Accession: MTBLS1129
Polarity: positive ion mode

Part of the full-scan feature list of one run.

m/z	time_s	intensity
197.172	223	1.3e4
797.493	223	7.2e3
537.679	223	1.5e4
539.330	223	1.2e4
156.041	223	1.0e4
236.999	223	6.2e3
595.349	224	8.5e3
591.314	224	7.1e3
552.355	224	1.4e4
554.007	224	1.2e4
272.200	224	1.8e4
819.506	224	6.1e3
337.224	225	8.1e3
567.029	225	1.4e4
568.678	225	1.2e4
326.084	225	1.0e4
841.527	225	6.2e3
914.498	226	1.8e4
581.704	226	1.6e4
255.945	226	1.3e4
583.353	226	1.1e4
582.370	226	7.3e3
773.162	226	5.9e3
921.681	226	5.6e3
864.041	226	5.5e3
61.008	226	5.3e3
761.914	226	3.7e4
914.094	226	3.5e4
914.293	226	3.2e4
913.894	226	2.9e4
761.749	226	2.8e4
762.248	226	2.4e4
768.238	226	9.5e3
768.406	226	8.8e3
913.694	226	8.8e3
768.568	226	6.5e3
921.881	226	6.5e3
342.263	227	2.2e4
761.580	227	1.2e4
598.028	227	1.1e4
596.378	227	1.5e4
272.936	227	8.7e3
385.146	228	1.8e4
255.942	228	1.4e4
611.052	228	1.3e4
612.708	228	1.0e4
236.999	228	6.6e3
627.377	229	9.3e3
124.086	229	7.4e3
208.943	229	5.8e3
204.174	229	5.3e3
720.451	229	2.2e4
742.431	229	2.2e4
625.727	229	1.3e4
130.966	229	2.6e4
844.455	229	6.5e3
218.151	229	5.8e3
642.057	230	9.7e3
676.797	230	6.8e3
486.048	230	5.6e3
640.401	230	1.1e4
118.064	230	1.0e4
165.046	230	7.4e3
655.079	230	1.2e4
656.735	230	8.6e3
496.074	230	5.9e3
669.755	231	1.0e4
508.061	231	7.6e3
671.406	231	7.0e3
82.014	231	6.6e3
507.073	231	5.7e3
506.823	231	6.6e3
508.311	231	5.9e3
716.456	232	6.0e4
558.363	232	5.6e4
522.342	232	2.4e4
734.959	232	1.6e4
540.351	232	1.6e4
772.424	232	1.4e4
698.447	232	1.3e4
576.620	232	1.1e4
684.429	232	1.0e4
519.068	232	8.4e3
756.727	232	8.0e3
519.319	232	7.6e3
517.828	232	6.6e3
686.079	232	6.5e3
866.863	232	5.9e3
518.083	232	7.0e3
699.111	232	8.7e3
530.329	232	8.0e3
530.076	233	9.4e3
528.842	233	9.0e3
529.087	233	8.1e3
700.756	233	6.6e3
699.768	233	5.6e3
531.317	233	5.4e3
748.446	233	1.0e4
541.339	233	1.1e4
541.083	233	1.1e4
